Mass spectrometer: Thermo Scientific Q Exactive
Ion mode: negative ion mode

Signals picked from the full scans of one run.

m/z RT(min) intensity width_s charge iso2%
279.233 9.64 5.1e4 21 - -
105.038 9.66 4.0e5 27 - -
343.172 9.66 1.1e5 13 - -
399.142 9.66 6.4e4 13 - -
248.024 9.66 6.1e4 18 - -
213.150 9.66 5.0e4 21 - -
121.944 9.66 4.9e4 59 - -
267.233 9.66 4.8e4 10 - -
358.047 9.66 4.4e4 7 - -
99.020 9.66 4.3e4 18 - -
246.066 9.68 2.5e5 18 - -
125.900 9.68 2.0e5 28 - -
204.055 9.68 1.8e5 20 - -
241.217 9.68 1.5e5 179 - -
310.042 9.68 7.1e4 13 - -
318.055 9.68 7.0e4 11 - -
171.083 9.68 6.2e4 11 - -
155.071 9.68 5.5e4 16 - -
126.020 9.68 5.4e4 13 - -
112.052 9.71 3.0e5 7 - -
130.109 9.71 2.1e5 14 - -
130.063 9.71 1.1e5 22 - -
354.102 9.71 7.4e4 10 - -
297.244 9.71 6.7e4 20 - -
89.926 9.71 5.3e4 17 - -
130.105 9.73 1.9e5 7 - -
151.040 9.73 1.5e5 270 - -
131.071 9.73 9.0e4 51 - -
370.080 9.73 5.1e4 14 - -
140.963 9.75 1.6e5 15 - -
114.936 9.75 4.9e4 34 - -
116.043 9.75 4.3e4 64 - -
97.029 9.75 4.2e4 10 - -
130.104 9.78 2.6e5 8 - -
141.071 9.78 1.6e5 34 - -
130.109 9.78 1.0e5 11 - -
136.863 9.78 7.0e4 16 - -
103.004 9.78 6.8e4 35 - -
146.046 9.78 5.4e4 13 - -
312.038 9.78 4.0e4 7 - -
220.945 9.78 3.9e4 65 - -
133.050 9.80 1.6e5 30 - -
135.971 9.80 1.5e5 107 - -
128.072 9.80 1.1e5 50 - -
270.942 9.80 8.2e4 44 - -
217.105 9.80 4.4e4 10 - -
234.981 9.80 3.9e4 26 - -
126.905 9.83 3.7e5 54 - -
158.939 9.83 5.7e4 21 - -
301.120 9.85 9.9e4 13 - -
140.964 9.87 1.7e5 11 - -
236.971 9.87 1.6e5 34 - -
235.974 9.87 7.9e4 28 - -
216.900 9.87 4.4e4 27 - -
246.898 9.87 3.9e4 27 - -
105.989 9.90 3.9e5 77 - -
223.020 9.90 1.5e5 34 - -
232.026 9.90 8.6e4 23 - -
312.050 9.90 4.1e4 16 - -
147.987 9.92 2.2e5 10 - -
130.133 9.92 1.6e5 4 - -
324.006 9.92 1.4e5 23 - -
100.040 9.92 1.1e5 33 - -
222.012 9.92 8.2e4 21 - -
270.039 9.92 7.7e4 16 - -
326.001 9.92 6.6e4 19 - -
294.904 9.92 4.5e4 40 - -
213.015 9.92 4.1e4 31 - -
206.002 9.94 1.2e5 21 - -
306.033 9.94 8.7e4 20 - -
294.001 9.94 6.8e4 19 - -
149.041 9.94 5.7e4 24 - -
219.007 9.94 5.4e4 28 - -
244.032 9.94 5.0e4 20 - -
233.021 9.97 2.4e5 20 - -
319.077 9.97 1.6e5 19 - -
149.043 9.97 1.5e5 20 - -
188.036 9.97 1.5e5 23 - -
290.056 9.97 1.3e5 19 - -
264.022 9.97 6.0e4 19 - -
234.976 9.99 4.4e5 41 - -
144.030 9.99 2.5e5 30 - -
140.963 9.99 1.3e5 17 - -
141.070 10.01 1.7e5 27 - -
217.106 10.01 4.7e4 16 - -
148.102 10.04 2.2e5 14 - -
115.004 10.04 1.3e5 11 - -
299.006 10.04 7.9e4 33 - -
207.999 10.04 3.9e4 21 - -
202.026 10.06 3.1e5 58 1 9
130.041 10.09 1.2e5 9 - -
220.996 10.09 9.3e4 33 - -
256.996 10.09 8.9e4 29 - -
283.029 10.09 7.5e4 28 - -
322.968 10.09 4.5e4 21 - -
280.957 10.09 4.0e4 31 - -
222.915 10.09 4.0e4 33 - -
143.991 10.11 1.2e5 62 - -
123.989 10.11 1.1e5 41 - -
240.964 10.11 5.9e4 31 - -
236.992 10.11 5.2e4 29 - -
179.035 10.11 4.4e4 11 - -
328.984 10.11 4.3e4 47 - -
130.034 10.13 4.7e4 46 - -
223.025 10.16 6.4e4 6 - -
156.943 10.16 4.1e4 31 - -
132.982 10.18 3.9e5 23 - -
199.098 10.18 2.8e5 7 - -
254.171 10.18 2.6e5 7 - -
159.015 10.18 1.4e5 34 - -
132.030 10.18 1.3e5 10 - -
126.020 10.18 1.1e5 31 - -
380.164 10.18 1.1e5 7 - -
129.019 10.18 9.7e4 10 - -
156.121 10.18 8.5e4 7 - -
197.082 10.18 5.6e4 10 - -
153.092 10.18 5.6e4 9 - -
320.142 10.18 5.5e4 7 - -
112.104 10.18 4.4e4 7 - -
90.971 10.21 4.1e5 13 - -
221.951 10.21 3.1e5 11 - -
297.157 10.21 2.2e5 9 - -
201.113 10.21 1.5e5 7 - -
361.156 10.21 1.1e5 9 - -
94.030 10.21 9.8e4 13 - -
261.944 10.21 9.6e4 11 - -
144.975 10.21 8.2e4 19 - -
96.960 10.21 6.6e4 7 - -
112.937 10.21 5.0e4 11 - -
327.916 10.21 4.7e4 9 - -
237.091 10.23 3.5e5 7 - -
221.067 10.23 2.8e5 7 - -
116.035 10.23 1.6e5 10 - -
105.019 10.23 1.6e5 10 - -
134.061 10.23 1.3e5 10 - -
182.057 10.23 9.5e4 6 - -
108.029 10.23 9.3e4 11 - -
176.093 10.23 9.2e4 10 - -
142.996 10.23 8.5e4 78 - -
112.040 10.23 7.1e4 19 - -
217.108 10.23 6.5e4 9 - -
125.097 10.23 6.1e4 10 - -
218.043 10.23 6.1e4 9 - -
152.072 10.23 5.5e4 9 - -
285.134 10.23 5.3e4 6 - -
182.009 10.23 4.8e4 7 - -
241.108 10.23 4.5e4 9 - -
281.039 10.23 4.0e4 9 - -
154.966 10.23 3.9e4 6 - -
348.140 10.25 3.5e5 9 1 -
171.066 10.25 3.3e5 9 - -
127.077 10.25 1.9e5 9 - -
117.929 10.25 1.8e5 14 - -
108.022 10.25 1.3e5 9 - -
99.926 10.25 1.3e5 13 - -
343.072 10.25 1.0e5 6 - -
173.057 10.25 1.0e5 6 - -
224.056 10.25 9.1e4 9 - -
114.934 10.25 8.8e4 16 - -
259.057 10.25 8.2e4 6 - -
171.041 10.25 8.1e4 7 - -
135.030 10.25 8.0e4 26 - -
192.061 10.25 7.1e4 7 - -
139.043 10.25 6.3e4 9 - -
315.114 10.25 5.9e4 6 - -
213.077 10.25 5.6e4 7 - -
109.029 10.25 5.2e4 9 - -
215.092 10.25 5.1e4 9 - -
272.883 10.25 4.9e4 21 - -
157.050 10.25 4.4e4 70 - -
221.093 10.25 4.0e4 7 - -
159.041 10.25 4.0e4 7 - -
118.051 10.25 3.9e4 82 - -
136.892 10.28 1.8e5 14 - -
160.089 10.28 1.4e5 9 - -
81.046 10.28 7.2e4 10 - -
283.141 10.28 6.3e4 6 - -
118.927 10.28 5.2e4 10 - -
125.036 10.28 5.2e4 17 - -
240.155 10.28 5.2e4 9 - -
287.065 10.28 5.0e4 9 - -
189.077 10.28 5.0e4 13 - -
149.047 10.30 4.5e5 16 - -
173.082 10.30 2.2e5 9 - -
72.993 10.30 1.1e5 53 - -
135.895 10.30 6.5e4 14 - -
130.040 10.35 2.4e5 9 - -
188.939 10.35 1.3e5 46 - -
235.072 10.37 1.4e5 10 - -
122.072 10.37 5.7e4 10 - -
166.062 10.40 5.3e4 16 - -
313.120 10.42 2.5e5 11 1 -
109.041 10.42 1.1e5 108 - -
145.014 10.45 1.3e5 13 - -
95.010 10.45 5.5e4 33 - -
201.077 10.45 4.7e4 23 - -
281.108 10.47 2.3e5 11 1 -
134.061 10.47 1.6e5 14 - -
181.147 10.47 1.1e5 10 - -
218.022 10.47 8.0e4 21 - -
